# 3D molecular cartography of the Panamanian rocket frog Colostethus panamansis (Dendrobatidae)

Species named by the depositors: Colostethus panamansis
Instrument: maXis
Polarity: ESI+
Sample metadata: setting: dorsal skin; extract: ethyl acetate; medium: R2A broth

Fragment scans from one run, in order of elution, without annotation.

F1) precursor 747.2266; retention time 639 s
strong (>30%): 183.117 243.138 437.193 505.204 565.239 625.251 627.239 687.263 688.266
medium (5-30%): 129.071 207.101 365.175 387.161 628.248

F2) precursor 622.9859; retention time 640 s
strong (>30%): 477.990 540.007 558.016
medium (5-30%): 287.943 331.955 351.958 393.969 413.976 415.974 455.987 457.979 475.991 478.981 541.009

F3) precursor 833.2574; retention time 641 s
strong (>30%): 209.132 773.299 774.298
medium (5-30%): 111.043 143.088 269.152 331.172 391.187 651.262 653.258 711.289 713.279 714.291 775.305

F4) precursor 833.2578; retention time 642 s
strong (>30%): 209.131 713.279 773.295 774.305
medium (5-30%): 105.039 167.087 169.097 269.151 331.168 391.190 651.256 653.261 711.285 712.283

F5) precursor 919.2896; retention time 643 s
strong (>30%): 295.168 417.206 797.318 799.324 859.333 860.345
medium (5-30%): 167.085 181.096 235.147 313.182 357.178 679.278 739.291 798.325

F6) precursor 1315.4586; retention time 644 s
strong (>30%): 1310.565 1311.579 1312.574
medium (5-30%): 122.067 204.090 219.124 346.148 409.273 832.953 1251.559 1255.518 1257.562 1311.490 1313.560

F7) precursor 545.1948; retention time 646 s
strong (>30%): 119.085 223.150 485.214
medium (5-30%): 117.068 131.085 141.075 143.085 169.103 209.134 224.154 337.104 365.172 425.195 486.220

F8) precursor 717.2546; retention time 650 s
strong (>30%): 275.179 597.266 657.285 658.288
medium (5-30%): 117.071 171.115 276.181 335.201 417.216 477.224 478.223 537.245 598.271 659.291

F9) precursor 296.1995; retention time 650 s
strong (>30%): 107.049
medium (5-30%): 95.054 95.086 108.055 137.058 137.094 139.119 149.057 161.129 167.070 203.139 249.120 249.157 283.024

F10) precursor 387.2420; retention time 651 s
strong (>30%): 149.061 165.085 167.065 176.148 181.092 225.040 232.142 300.070 321.147
medium (5-30%): 119.088 133.062 166.069 221.170 324.082

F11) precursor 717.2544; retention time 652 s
strong (>30%): 275.180 597.266 657.288
medium (5-30%): 129.066 131.083 143.087 276.183 335.199 417.204 477.223 537.243 598.279 658.293 659.287

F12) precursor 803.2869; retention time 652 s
strong (>30%): 743.326 744.329
medium (5-30%): 131.086 155.085 169.104 301.194 302.200 361.212 362.220 563.259 623.280 624.284 683.301 684.301

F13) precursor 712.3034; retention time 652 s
strong (>30%): 275.179 335.199
medium (5-30%): 119.053 131.083 157.099 169.099 170.100 171.116 179.106 197.134 321.244 336.209 353.211 597.257

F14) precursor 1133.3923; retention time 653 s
strong (>30%): 165.117 391.239 392.241 451.275 469.268 511.282 535.391 571.309 572.319 796.361 1073.453 1074.450
medium (5-30%): 476.233 833.383

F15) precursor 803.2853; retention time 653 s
strong (>30%): 301.193 361.215 683.300 743.323
medium (5-30%): 131.084 302.199 362.220 503.251 563.254 623.278 624.277 684.306 744.327 745.327

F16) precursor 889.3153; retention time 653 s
strong (>30%): 829.359
medium (5-30%): 111.045 213.111 301.164 315.179 327.209 387.231 388.230 447.253 709.321 769.336 770.340 830.367 831.360

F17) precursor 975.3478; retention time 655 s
strong (>30%): 915.399 916.408
medium (5-30%): 235.146 413.251 414.244 473.271 474.270 533.284 587.547 735.343 795.354 796.350 855.375 856.379

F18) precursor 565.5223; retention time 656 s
strong (>30%): 282.280 310.310
medium (5-30%): 281.294 283.283 299.302 309.326 311.310 312.317 327.339 505.275

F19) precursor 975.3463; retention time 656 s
strong (>30%): 915.397 916.400
medium (5-30%): 143.087 353.230 354.226 413.249 414.248 473.262 474.271 535.290 795.354 855.383 856.374 917.401

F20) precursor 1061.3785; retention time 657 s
strong (>30%): 499.280 559.308 941.419 1001.424 1002.442
medium (5-30%): 117.066 221.126 379.240 439.259 500.287 560.306 620.336 882.390 894.978

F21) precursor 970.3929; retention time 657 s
strong (>30%): 353.226 413.248 473.266 533.289
medium (5-30%): 117.070 131.087 169.095 195.117 354.229 474.276 534.288 593.312 893.409 915.396

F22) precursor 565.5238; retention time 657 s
strong (>30%): 282.279 310.309
medium (5-30%): 273.143 281.292 283.281 299.302 300.307 309.320 310.268 311.311 327.336
weak (<5%): 393.153

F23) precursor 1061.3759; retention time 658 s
strong (>30%): 559.301 1001.435 1002.447
medium (5-30%): 247.145 273.147 311.174 379.238 499.283 619.315 679.341 894.485 941.408 942.412 1003.464

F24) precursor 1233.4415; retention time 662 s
strong (>30%): 107.088 449.199 509.068 529.022 563.503 564.532 611.347 671.367 788.142 880.431 894.962 1173.499 1175.504 1231.466

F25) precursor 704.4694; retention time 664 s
strong (>30%): 563.503 564.505
medium (5-30%): 95.086 121.099 239.233 294.280 565.503
weak (<5%): 96.091 131.035 313.271 319.225 407.179

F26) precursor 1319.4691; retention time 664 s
strong (>30%): 129.068 194.105 393.176 409.257 455.282 470.319 479.247 495.296 518.336 675.708 773.381 887.967 966.897 1199.548

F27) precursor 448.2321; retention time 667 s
strong (>30%): 119.087 123.085 159.114 162.125 163.075 167.066 235.120 236.124 276.118 336.138 337.135 338.133 388.246 445.317

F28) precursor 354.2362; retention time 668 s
strong (>30%): 182.118 200.127
medium (5-30%): 109.101 123.081 136.111 137.097 154.123 165.089 201.131 224.129 242.138 294.240 312.252 313.254

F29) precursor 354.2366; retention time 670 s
strong (>30%): 165.091 182.117 200.128 312.253
medium (5-30%): 109.100 136.112 137.097 154.122 183.104 183.120 196.134 224.127 294.241 313.254

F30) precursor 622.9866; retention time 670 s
strong (>30%): 477.988 540.007 558.018
medium (5-30%): 269.935 289.943 331.957 351.958 393.967 395.964 413.979 415.971 455.984 475.995 541.008

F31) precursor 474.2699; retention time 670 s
strong (>30%): 115.075
medium (5-30%): 97.063 116.077 225.106 229.142 230.147

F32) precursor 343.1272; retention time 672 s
strong (>30%): 105.034 163.075
medium (5-30%): 106.037 164.077 165.081

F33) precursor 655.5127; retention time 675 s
strong (>30%): 129.102 397.341
medium (5-30%): 128.070 130.086 145.096 147.111 361.320 379.329 380.316 381.311 398.345 399.322 415.354 416.355

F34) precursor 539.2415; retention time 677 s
strong (>30%): 165.091 183.101 225.111
medium (5-30%): 166.092 184.104 191.104 201.112 226.117 243.124 282.282 285.129 299.309 367.135 479.259

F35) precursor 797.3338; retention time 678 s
strong (>30%): 243.136 303.157 737.369
medium (5-30%): 131.085 215.107 244.142 261.148 321.169 363.180 543.233 543.268 625.252 738.372 795.344

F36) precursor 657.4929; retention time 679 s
strong (>30%): 128.070 129.101 131.082 145.097 381.309 397.342 399.321 655.561
medium (5-30%): 130.086 147.112 163.106 364.286 379.331 398.347

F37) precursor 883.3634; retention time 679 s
strong (>30%): 269.152 329.174 389.199 711.285 823.407
medium (5-30%): 157.099 287.166 330.177 347.192 390.196 651.267 763.378 824.419 880.444

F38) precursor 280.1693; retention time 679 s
strong (>30%): 149.023 224.128
medium (5-30%): 150.090 152.106 195.088 225.130

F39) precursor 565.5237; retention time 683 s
strong (>30%): 282.278 310.310
medium (5-30%): 281.290 283.281 299.304 309.325 311.314 327.338

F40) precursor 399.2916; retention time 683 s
strong (>30%): 131.081
medium (5-30%): 105.030 109.101 113.071 123.115 203.085 267.165 291.174 296.294 320.253 336.227 339.239 381.305 382.315

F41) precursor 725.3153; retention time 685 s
strong (>30%): 605.325 665.349 666.353
medium (5-30%): 185.128 217.115 231.138 247.206 283.237 284.248 291.231 545.309 606.336 722.394 723.363

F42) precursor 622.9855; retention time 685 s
strong (>30%): 131.081 477.988 540.006 558.019
medium (5-30%): 129.100 331.955 367.294 383.324 393.971 413.971 415.973 455.985 475.993 541.009

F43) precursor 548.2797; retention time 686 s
strong (>30%): 234.147 376.173 436.196 488.297
medium (5-30%): 176.143 188.145 190.160 207.136 216.135 252.160 312.178 316.151 428.272 489.301

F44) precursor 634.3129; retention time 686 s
strong (>30%): 214.160 260.162 278.175 320.184 402.189 514.312 574.333 575.341
medium (5-30%): 145.100 233.149 242.149 257.224 291.232 522.226

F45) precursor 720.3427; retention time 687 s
strong (>30%): 133.084 247.204 283.240 286.177 291.234 600.344 660.369 661.370
medium (5-30%): 177.114 268.165 304.189 343.263 346.202 705.474

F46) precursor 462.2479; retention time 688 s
strong (>30%): 181.121 208.133 226.144 290.135 350.156 402.260
medium (5-30%): 107.087 163.110 195.067 209.133 213.111 216.099 227.021 403.265

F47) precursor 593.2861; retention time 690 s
strong (>30%): 121.064 247.207 291.233 310.309
medium (5-30%): 133.087 147.083 248.208 292.236 309.326 311.310 327.333 447.264 573.392 591.405

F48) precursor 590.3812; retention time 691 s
strong (>30%): 133.086 247.203 291.230 310.309 587.352 587.546 588.356 588.548
medium (5-30%): 147.080 165.089 177.111 248.208 447.258 573.391

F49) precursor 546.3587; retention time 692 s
strong (>30%): 133.085 165.090 247.203 291.229 294.169 488.299
medium (5-30%): 121.067 189.129 209.116 234.148 292.235 368.255 403.229 428.266

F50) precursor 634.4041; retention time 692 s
strong (>30%): 247.203 514.313 574.332
medium (5-30%): 177.116 200.146 215.141 242.156 260.165 267.114 291.232 394.278 454.291 575.338 632.385

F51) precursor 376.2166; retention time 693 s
strong (>30%): 204.097 264.121 316.224
medium (5-30%): 119.083 136.110 149.043 149.063 155.070 162.129 165.168 224.063 265.141 273.060 317.225

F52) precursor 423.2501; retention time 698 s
strong (>30%): 155.042 406.251
medium (5-30%): 138.018 173.098 187.111 197.050 216.177 280.239 294.072 334.270 335.270 407.259 408.265 420.280

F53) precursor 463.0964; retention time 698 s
strong (>30%): 223.064 225.042 299.062
medium (5-30%): 167.052 207.030 214.254 226.041 227.027 242.283 281.053 283.027 285.014 300.059 301.061

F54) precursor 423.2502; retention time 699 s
strong (>30%): 155.042 406.253
medium (5-30%): 109.042 126.129 195.118 309.237 310.249 334.274 378.238 381.278 407.261 420.280 421.279 421.330

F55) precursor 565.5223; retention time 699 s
strong (>30%): 282.278 310.311
medium (5-30%): 281.292 283.281 299.302 309.324 311.314 327.335 328.340

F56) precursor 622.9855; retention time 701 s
strong (>30%): 540.005
medium (5-30%): 287.944 289.943 331.955 351.958 393.971 413.977 415.972 455.985 475.991 477.992 541.009 558.011 621.365

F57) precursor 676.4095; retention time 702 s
strong (>30%): 153.062 247.205 291.231 360.226 378.235 420.251 661.512
medium (5-30%): 121.066 165.090 292.238 421.303 445.258 504.302 549.439

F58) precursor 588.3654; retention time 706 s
strong (>30%): 247.206 291.231 334.213 418.268
medium (5-30%): 165.095 206.142 223.093 284.150 285.143 288.205 322.306 446.329 512.356 513.362

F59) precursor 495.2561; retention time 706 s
strong (>30%): 139.073 167.070 183.066 185.080 323.145 435.269
medium (5-30%): 165.050 253.192 379.207 383.163 384.165 492.318 492.551 493.564

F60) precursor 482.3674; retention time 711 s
strong (>30%): 480.547
medium (5-30%): 107.084 133.083 167.061 177.118 234.111 283.169 294.195 299.058 321.218 465.379 479.258 480.249 480.310
